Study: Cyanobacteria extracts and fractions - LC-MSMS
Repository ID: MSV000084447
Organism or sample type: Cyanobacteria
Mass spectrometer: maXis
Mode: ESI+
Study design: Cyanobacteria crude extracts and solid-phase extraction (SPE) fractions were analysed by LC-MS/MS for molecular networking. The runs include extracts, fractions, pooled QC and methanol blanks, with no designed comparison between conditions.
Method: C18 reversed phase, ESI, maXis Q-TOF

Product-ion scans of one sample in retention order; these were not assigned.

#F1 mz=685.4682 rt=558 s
|m/z|intensità (%)|
|-----|-----|
|685.467|100|
|599.428|30|
|600.430|13|
|683.519|7|
|513.387|5|
|601.437|3|
|514.390|1|
|682.517|1|
|579.459|1|
|602.433|1|
|427.238|1|

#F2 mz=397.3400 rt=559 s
|m/z|intensità (%)|
|-----|-----|
|397.339|100|
|342.271|50|
|157.044|23|
|343.272|11|
|269.179|10|
|81.040|8|
|157.079|7|
|107.023|6|
|201.113|6|
|121.077|5|
|147.097|5|
|171.058|4|
|286.204|4|
|95.056|4|
|107.059|4|
|147.058|4|
|177.143|4|
|129.046|4|
|215.123|4|
|261.240|3|
|145.042|3|
|161.075|3|
|111.090|3|
|121.042|3|
|117.043|2|
|133.081|2|
|173.077|2|
|175.092|2|

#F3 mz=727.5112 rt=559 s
|m/z|intensità (%)|
|-----|-----|
|727.511|100|
|725.549|9|
|313.264|4|
|724.567|3|
|173.132|2|
|724.648|2|
|725.648|2|
|239.226|1|
|667.544|1|
|161.114|1|
|237.208|1|
|657.516|1|
|701.429|1|
|460.403|1|
|673.495|1|
|137.110|1|
|725.311|1|
|134.082|1|
|185.116|1|
|145.079|1|
|133.082|1|
|173.111|1|
|557.379|1|
|348.277|1|
|429.322|1|
|115.087|1|
|622.482|1|
|659.480|1|

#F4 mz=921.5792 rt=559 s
|m/z|intensità (%)|
|-----|-----|
|643.277|100|
|921.579|76|
|644.278|42|
|625.264|25|
|642.272|22|
|626.272|11|
|583.258|10|
|645.287|8|
|551.262|7|
|918.614|6|
|919.589|6|
|582.246|5|
|685.487|5|
|751.537|5|
|917.622|4|
|621.283|4|
|641.264|4|
|584.259|4|
|565.246|4|
|552.272|4|
|611.255|4|
|623.252|3|
|593.245|3|
|592.246|3|
|640.282|3|
|686.486|3|
|900.560|3|
|591.243|3|

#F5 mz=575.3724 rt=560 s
|m/z|intensità (%)|
|-----|-----|
|386.247|100|
|387.251|27|
|172.095|18|
|116.027|16|
|388.246|9|
|573.448|8|
|535.270|6|
|302.274|4|
|100.049|3|
|156.118|3|
|536.270|3|
|130.062|2|
|173.099|2|

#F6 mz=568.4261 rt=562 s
|m/z|intensità (%)|
|-----|-----|
|123.092|100|
|151.090|96|
|133.078|57|
|145.079|57|
|157.080|57|
|119.061|56|
|121.076|47|
|159.096|45|
|197.114|42|
|171.096|41|
|147.095|41|
|211.131|38|
|217.143|37|
|105.042|36|
|205.140|35|
|175.129|33|
|131.062|31|
|107.059|30|
|568.429|30|
|185.114|30|
|169.080|29|
|209.115|29|
|203.127|29|
|183.098|27|
|109.075|26|
|173.113|25|
|133.040|24|
|152.092|23|

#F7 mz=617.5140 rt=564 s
|m/z|intensità (%)|
|-----|-----|
|313.263|100|
|287.225|42|
|540.006|33|
|269.214|26|
|314.267|25|
|203.162|20|
|361.265|15|
|477.984|12|
|558.014|9|
|475.989|9|
|393.964|8|
|288.227|8|
|185.115|8|
|455.981|7|
|175.129|7|
|189.145|7|
|599.501|5|
|147.096|5|
|259.228|5|
|121.076|5|
|615.487|5|
|415.967|5|
|95.058|5|
|171.098|5|
|135.094|5|
|259.193|5|
|257.233|5|
|133.076|4|

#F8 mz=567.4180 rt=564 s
|m/z|intensità (%)|
|-----|-----|
|123.092|100|
|151.090|98|
|313.264|58|
|121.077|50|
|217.143|47|
|119.060|42|
|145.079|37|
|157.079|36|
|311.246|34|
|175.128|33|
|159.098|32|
|147.094|32|
|109.075|31|
|105.043|30|
|185.112|29|
|474.344|28|
|95.056|27|
|131.061|26|
|283.193|25|
|133.077|25|
|205.141|25|
|161.112|24|
|183.097|24|
|197.115|21|
|549.485|21|
|187.130|20|
|107.059|20|
|173.113|20|

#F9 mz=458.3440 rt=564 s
|m/z|intensità (%)|
|-----|-----|
|458.343|100|
|172.095|82|
|116.028|61|
|173.099|10|
|204.070|5|
|174.091|5|
|118.024|4|
|206.134|4|
|117.029|4|
|201.083|3|
|109.077|2|
|388.350|2|
|219.157|2|

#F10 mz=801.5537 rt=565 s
|m/z|intensità (%)|
|-----|-----|
|801.553|100|
|545.306|14|
|497.304|11|
|339.278|5|
|546.311|5|
|799.539|4|
|313.264|2|
|498.311|2|
|799.630|2|
|239.223|1|
|361.267|1|
|499.311|1|
|355.063|1|
|547.319|1|
|314.267|1|
|203.164|1|
|185.024|1|
|523.320|1|
|797.623|1|
|127.016|1|
|145.079|1|
|173.113|1|
|269.211|1|
|300.056|1|
|798.632|1|
|285.210|1|
|340.284|1|
|243.072|1|

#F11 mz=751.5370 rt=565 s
|m/z|intensità (%)|
|-----|-----|
|751.536|100|
|497.306|14|
|495.290|6|
|498.309|4|
|496.293|2|
|313.263|2|
|748.563|1|
|749.522|1|
|499.308|1|
|239.221|1|
|311.250|1|

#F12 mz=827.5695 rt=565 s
|m/z|intensità (%)|
|-----|-----|
|827.569|100|
|523.323|14|
|545.307|8|
|825.609|6|
|524.327|4|
|546.314|3|
|313.261|2|
|824.642|2|
|661.482|1|
|91.012|1|
|339.282|1|
|599.470|1|
|501.343|1|
|823.631|1|
|571.327|1|
|340.284|1|
|547.325|1|
|600.472|1|
|185.025|1|
|525.319|1|
|665.508|1|
|825.487|1|
|247.226|1|
|175.129|1|
|155.045|1|
|511.329|1|

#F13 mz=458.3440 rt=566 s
|m/z|intensità (%)|
|-----|-----|
|172.096|100|
|458.344|86|
|116.027|73|
|173.098|11|
|204.072|5|
|118.024|4|
|117.030|4|
|174.094|3|

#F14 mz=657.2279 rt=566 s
|m/z|intensità (%)|
|-----|-----|
|654.501|100|
|655.504|81|
|653.499|36|
|657.228|32|
|655.228|31|
|615.182|17|
|576.311|16|
|613.183|15|
|399.245|14|
|577.314|12|
|655.431|10|
|460.290|7|
|400.245|7|
|614.172|6|
|461.231|6|
|269.115|5|
|654.412|4|
|616.185|4|
|535.262|4|
|445.268|3|
|285.109|3|
|121.077|3|
|461.302|3|
|173.113|3|
|331.246|3|
|357.195|2|
|629.238|2|
|145.081|2|

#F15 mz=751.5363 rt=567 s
|m/z|intensità (%)|
|-----|-----|
|751.536|100|
|497.305|16|
|495.290|7|
|498.309|5|
|496.291|2|
|313.263|2|
|311.247|1|
|499.315|1|
|239.223|1|
|314.268|1|
|523.328|1|
|475.325|1|
|748.553|1|
|749.548|1|

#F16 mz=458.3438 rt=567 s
|m/z|intensità (%)|
|-----|-----|
|458.343|100|
|172.096|93|
|116.027|76|
|173.099|13|
|204.069|5|
|117.031|4|
|95.058|3|
|174.089|2|

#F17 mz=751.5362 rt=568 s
|m/z|intensità (%)|
|-----|-----|
|751.535|100|
|497.306|16|
|495.290|8|
|498.310|5|
|496.297|3|
|313.264|2|
|749.551|2|
|239.221|1|
|314.267|1|
|311.250|1|
|475.321|1|
|185.025|1|
|748.548|1|
|499.311|1|
|523.322|1|
|243.069|1|
|469.267|1|

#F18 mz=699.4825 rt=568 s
|m/z|intensità (%)|
|-----|-----|
|699.482|100|
|613.444|25|
|614.447|10|
|527.406|4|
|615.450|2|
|528.406|1|
|697.540|1|

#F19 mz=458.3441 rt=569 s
|m/z|intensità (%)|
|-----|-----|
|458.343|100|
|172.095|74|
|116.027|71|
|173.099|9|
|117.030|6|
|118.023|3|
|174.093|3|
|204.069|3|

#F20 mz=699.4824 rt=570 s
|m/z|intensità (%)|
|-----|-----|
|699.482|100|
|613.444|26|
|614.448|11|
|527.405|3|
|615.451|2|
|528.406|1|

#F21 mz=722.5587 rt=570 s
|m/z|intensità (%)|
|-----|-----|
|155.049|100|
|722.559|70|
|633.307|49|
|505.421|39|
|573.286|31|
|634.309|27|
|719.547|23|
|719.997|23|
|506.424|16|
|591.459|15|
|719.422|15|
|574.291|14|
|720.552|13|
|111.088|13|
|69.003|12|
|123.095|9|
|592.461|9|
|97.075|9|
|333.341|8|
|587.467|8|
|665.523|8|
|685.436|8|
|437.397|8|
|173.064|7|
|677.508|7|
|720.620|7|
|139.124|7|
|252.178|7|

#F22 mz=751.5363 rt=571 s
|m/z|intensità (%)|
|-----|-----|
|751.535|100|
|497.303|16|
|495.290|6|
|749.548|5|
|313.265|5|
|498.308|4|
|496.296|2|
|337.262|2|
|687.499|2|
|748.574|2|
|575.500|1|
|311.246|1|
|314.266|1|
|74.065|1|
|499.307|1|
|239.220|1|
|475.326|1|
|749.418|1|
|123.089|1|
|577.522|1|
|523.324|1|
|748.505|1|
|135.095|1|
|475.208|1|
|747.584|1|
|172.096|1|
|237.203|1|
|149.110|1|

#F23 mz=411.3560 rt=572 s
|m/z|intensità (%)|
|-----|-----|
|411.355|100|
|356.286|30|
|157.043|10|
|357.289|7|
|269.178|6|
|81.040|6|
|157.080|5|
|107.023|4|
|135.094|3|
|95.058|3|
|163.128|2|
|201.109|2|
|145.042|2|
|147.095|2|
|145.078|2|
|393.347|2|
|109.075|2|
|107.059|2|
|121.076|2|
|171.060|2|
|270.181|2|
|149.111|2|
|129.047|2|
|177.145|1|
|147.058|1|
|159.096|1|
|271.194|1|
|93.042|1|

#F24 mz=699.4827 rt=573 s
|m/z|intensità (%)|
|-----|-----|
|699.483|100|
|613.444|26|
|614.444|9|
|527.406|4|
|615.445|3|
|697.534|2|
|529.252|1|
|528.409|1|
|530.242|1|
|355.062|1|
|697.444|1|
|482.273|1|
|696.481|1|
|142.917|1|
|696.538|1|
|483.257|1|
|195.043|1|
|527.253|1|
|580.471|1|
|528.247|1|

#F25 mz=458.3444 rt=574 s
|m/z|intensità (%)|
|-----|-----|
|458.344|100|
|172.095|79|
|116.028|60|
|173.100|10|
|117.030|6|
|204.069|3|
|388.348|2|

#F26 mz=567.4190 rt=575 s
|m/z|intensità (%)|
|-----|-----|
|475.352|100|
|203.125|82|
|123.092|74|
|217.141|72|
|147.094|72|
|185.113|71|
|121.076|70|
|151.090|63|
|567.418|60|
|159.096|58|
|119.061|56|
|145.079|55|
|161.112|54|
|133.078|47|
|175.128|45|
|157.079|44|
|171.096|44|
|173.112|43|
|565.442|35|
|105.043|35|
|107.059|34|
|245.140|33|
|476.355|32|
|109.075|32|
|135.094|30|
|147.059|29|
|183.098|29|
|199.131|28|

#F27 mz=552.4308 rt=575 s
|m/z|intensità (%)|
|-----|-----|
|460.362|100|
|171.097|99|
|157.080|92|
|145.078|85|
|119.060|84|
|159.096|82|
|133.078|75|
|197.115|72|
|121.076|67|
|459.358|60|
|173.113|59|
|95.057|57|
|147.095|56|
|105.043|55|
|175.129|52|
|177.144|51|
|209.116|51|
|183.097|47|
|107.058|47|
|135.093|45|
|461.366|44|
|552.431|44|
|185.114|44|
|169.081|43|
|211.131|41|
|161.111|41|
|199.130|41|
|158.087|37|

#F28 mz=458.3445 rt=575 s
|m/z|intensità (%)|
|-----|-----|
|458.342|100|
|172.096|81|
|116.027|56|
|173.098|7|
|204.070|4|
|117.030|3|
|118.028|3|
|174.099|2|
|213.145|2|

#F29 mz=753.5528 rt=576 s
|m/z|intensità (%)|
|-----|-----|
|687.498|100|
|753.550|88|
|688.503|44|
|751.539|34|
|689.506|8|
|750.536|5|
|497.309|3|
|90.948|3|
|690.507|3|
|313.262|2|
|696.543|2|

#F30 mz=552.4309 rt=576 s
|m/z|intensità (%)|
|-----|-----|
|119.060|100|
|460.363|96|
|145.079|88|
|157.079|86|
|171.097|84|
|133.078|76|
|159.095|73|
|185.114|65|
|147.095|63|
|209.116|63|
|173.113|61|
|197.115|56|
|175.129|56|
|121.076|55|
|161.112|53|
|105.043|53|
|183.098|49|
|135.094|47|
|195.099|43|
|169.081|43|
|177.144|42|
|211.133|40|
|187.130|40|
|107.059|39|
|552.430|39|
|131.062|37|
|143.063|37|
|199.131|37|

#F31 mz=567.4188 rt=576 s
|m/z|intensità (%)|
|-----|-----|
|151.091|100|
|123.092|84|
|475.353|64|
|203.125|57|
|159.096|49|
|161.112|48|
|133.077|47|
|217.145|47|
|121.076|45|
|157.079|45|
|567.417|39|
|185.113|38|
|147.094|36|
|171.097|35|
|119.060|34|
|105.043|33|
|145.078|31|
|109.074|28|
|197.116|28|
|173.114|27|
|201.147|26|
|476.357|25|
|107.059|24|
|147.056|23|
|205.140|23|
|211.130|22|
|187.129|22|
|163.056|22|

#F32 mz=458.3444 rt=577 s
|m/z|intensità (%)|
|-----|-----|
|458.343|100|
|172.096|83|
|116.027|71|
|173.097|12|
|204.071|9|
|174.093|4|
|159.095|3|
|117.028|3|
|121.079|2|
|118.025|2|

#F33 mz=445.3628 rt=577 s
|m/z|intensità (%)|
|-----|-----|
|139.052|100|
|95.057|30|
|307.285|24|
|417.368|24|
|135.092|23|
|107.056|22|
|151.054|19|
|121.076|19|
|123.057|18|
|165.034|17|
|443.326|17|
|81.041|16|
|140.054|16|
|83.055|12|
|163.126|12|
|165.070|12|
|177.070|11|
|177.142|10|
|111.095|10|
|151.126|10|
|109.076|10|
|203.088|9|
|341.009|8|
|137.077|8|
|153.106|8|
|193.178|7|
|445.357|7|
|69.039|7|

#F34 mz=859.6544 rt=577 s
|m/z|intensità (%)|
|-----|-----|
|859.657|100|
|637.479|79|
|638.481|14|
|857.633|13|
|399.245|11|
|688.501|9|
|230.980|7|
|325.206|6|
|857.213|5|
|353.261|5|
|803.558|4|
|313.264|4|
|689.501|4|
|856.597|4|
|856.663|3|
|535.256|3|
|215.083|3|
|587.466|3|
|804.563|3|
|607.249|3|
|540.293|2|
|626.271|2|
|429.281|2|
|679.486|2|
|656.505|2|
|552.257|2|
|161.109|2|
|583.257|2|

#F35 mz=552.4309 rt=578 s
|m/z|intensità (%)|
|-----|-----|
|145.079|100|
|460.364|84|
|119.060|83|
|197.115|77|
|159.096|74|
|171.097|73|
|157.080|73|
|121.076|66|
|133.077|64|
|185.113|59|
|175.128|58|
|209.115|56|
|183.098|51|
|147.094|49|
|107.059|49|
|173.113|48|
|195.099|46|
|552.430|42|
|105.044|42|
|211.130|42|
|95.058|40|
|223.130|40|
|205.141|40|
|131.061|39|
|123.091|38|
|459.357|37|
|169.081|35|
|187.130|35|

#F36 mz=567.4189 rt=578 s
|m/z|intensità (%)|
|-----|-----|
|121.076|100|
|475.353|84|
|151.089|81|
|145.079|71|
|203.127|67|
|123.092|65|
|119.060|64|
|185.113|62|
|159.097|55|
|161.111|55|
|95.057|52|
|217.143|51|
|133.076|48|
|147.094|48|
|175.129|48|
|157.079|46|
|205.141|46|
|105.043|46|
|567.421|44|
|183.097|43|
|161.076|39|
|173.113|38|
|171.097|36|
|476.357|34|
|133.040|34|
|211.132|31|
|107.059|29|
|147.060|29|

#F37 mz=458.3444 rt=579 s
|m/z|intensità (%)|
|-----|-----|
|458.343|100|
|172.095|86|
|116.028|77|
|174.093|8|
|173.098|7|
|117.029|6|
|204.074|4|
|207.014|4|
|165.073|3|
|119.059|2|
|409.371|2|

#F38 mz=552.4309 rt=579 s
|m/z|intensità (%)|
|-----|-----|
|119.061|100|
|157.080|93|
|460.365|88|
|133.078|82|
|121.076|80|
|145.079|68|
|173.112|64|
|171.097|60|
|159.096|60|
|185.114|55|
|209.115|52|
|123.092|51|
|187.129|51|
|197.115|49|
|183.098|48|
|105.043|46|
|143.064|46|
|147.094|45|
|459.357|44|
|211.132|43|
|175.130|42|
|199.133|41|
|107.059|41|
|95.057|40|
|169.082|38|
|205.141|36|
|177.145|36|
|195.098|34|

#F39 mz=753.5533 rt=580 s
|m/z|intensità (%)|
|-----|-----|
|753.553|100|
|687.500|7|
|751.537|5|
|688.499|4|
|750.518|2|
|751.597|2|
|423.278|1|
|688.412|1|
|736.609|1|
|750.580|1|
|695.531|1|
|394.326|1|
|149.111|1|
|686.551|1|
|689.496|1|
|109.075|1|
|313.269|1|
|354.248|1|
|497.298|1|
|495.291|1|
|649.459|1|

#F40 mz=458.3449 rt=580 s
|m/z|intensità (%)|
|-----|-----|
|458.346|100|
|172.095|78|
|116.027|56|
|117.031|8|
|204.069|6|
|173.096|5|
|118.023|5|
|89.012|3|
|205.071|2|
|93.043|2|

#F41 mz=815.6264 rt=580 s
|m/z|intensità (%)|
|-----|-----|
|815.626|100|
|813.597|14|
|515.239|9|
|812.620|6|
|516.253|6|
|533.248|6|
|299.049|5|
|587.460|5|
|280.247|5|
|636.592|5|
|636.318|4|
|637.588|4|
|618.595|3|
|355.062|3|
|172.099|3|
|341.207|3|
|747.505|3|
|185.119|3|
|654.603|3|
|753.553|3|
|749.499|2|
|206.076|2|
|811.650|2|
|588.458|2|
|95.062|2|

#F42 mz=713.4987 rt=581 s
|m/z|intensità (%)|
|-----|-----|
|713.499|100|
|627.459|19|
|628.466|12|
|711.554|3|
|629.465|3|
|541.426|3|
|710.566|2|
|142.915|1|
|593.474|1|
|710.473|1|
|710.523|1|
|161.113|1|
|642.415|1|
|159.103|1|
|711.453|1|
|527.403|1|
|183.044|1|
|637.504|1|

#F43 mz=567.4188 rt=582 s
|m/z|intensità (%)|
|-----|-----|
|205.141|100|
|119.061|52|
|95.057|34|
|133.078|33|
|217.140|31|
|151.089|31|
|123.092|28|
|175.128|25|
|159.096|25|
|145.078|25|
|567.414|24|
|161.076|24|
|177.148|23|
|173.112|21|
|147.095|20|
|172.099|19|
|109.074|19|
|157.081|19|
|185.113|18|
|203.124|18|
|245.138|17|
|310.297|17|
|211.131|17|
|475.351|16|
|187.132|16|
|189.146|16|
|107.058|15|
|121.073|15|

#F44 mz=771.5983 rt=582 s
|m/z|intensità (%)|
|-----|-----|
|771.600|100|
|768.562|2|
|769.602|2|
|194.986|2|
|769.519|1|
|284.254|1|
|173.135|1|
|768.476|1|
|712.422|1|
|355.065|1|
|709.553|1|
|95.059|1|
|313.190|1|
|185.115|1|
|637.479|1|
|768.734|1|
|371.227|1|

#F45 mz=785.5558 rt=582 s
|m/z|intensità (%)|
|-----|-----|
|785.553|100|
|783.526|4|
|783.581|4|
|173.132|2|
|325.269|2|
|783.209|2|
|782.565|2|
|293.139|1|
|714.511|1|
|214.135|1|
|215.167|1|
|781.620|1|
|101.072|1|
|117.068|1|
|151.045|1|
|156.119|1|
|616.469|1|
|619.447|1|
|701.492|1|

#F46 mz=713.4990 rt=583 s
|m/z|intensità (%)|
|-----|-----|
|713.499|100|
|627.460|26|
|628.465|8|
|541.421|3|
|629.463|3|
|711.547|1|
|542.426|1|
|710.555|1|

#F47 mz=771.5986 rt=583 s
|m/z|intensità (%)|
|-----|-----|
|771.599|100|
|769.574|2|
|194.984|2|
|768.611|1|
|355.062|1|
|768.566|1|
|769.520|1|
|767.555|1|
|283.253|1|
|637.481|1|
|497.303|1|
|639.495|1|
|173.132|1|
|768.462|1|
|705.537|1|
|713.500|1|
|638.496|1|
|701.516|1|
|601.405|1|

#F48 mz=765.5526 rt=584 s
|m/z|intensità (%)|
|-----|-----|
|765.553|100|
|283.250|13|
|762.564|12|
|509.303|12|
|763.526|9|
|763.579|9|
|510.305|8|
|255.216|8|
|497.305|6|
|284.255|6|
|172.096|4|
|595.384|4|
|694.499|3|
|159.094|3|
|233.207|3|
|516.240|3|
|89.031|2|
|575.291|2|
|700.413|2|

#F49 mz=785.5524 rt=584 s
|m/z|intensità (%)|
|-----|-----|
|785.553|100|
|714.520|6|
|783.598|5|
|783.565|4|
|782.547|3|
|782.191|3|
|783.173|3|
|715.521|3|
|783.411|2|
|173.134|2|
|723.556|2|
|265.241|2|
|663.480|2|
|289.225|2|
|781.599|2|
|185.118|1|
|713.499|1|
|262.244|1|
|371.234|1|

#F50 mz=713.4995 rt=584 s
|m/z|intensità (%)|
|-----|-----|
|713.499|100|
|627.459|27|
|628.465|12|
|711.564|3|
|541.419|3|
|710.559|3|
|629.461|2|
|542.423|1|
|592.483|1|
|711.150|1|
|543.433|1|
|627.547|1|
|642.413|1|
|123.092|1|
|142.914|1|

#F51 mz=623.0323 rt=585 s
|m/z|intensità (%)|
|-----|-----|
|623.031|100|
|540.003|75|
|477.985|26|
|558.016|20|
|475.992|18|
|455.982|17|
|393.965|13|
|413.971|12|
|621.500|10|
|541.006|9|
|415.966|9|
|331.944|8|
|457.972|4|
|269.923|4|
|329.950|4|
|371.960|4|
|365.237|4|
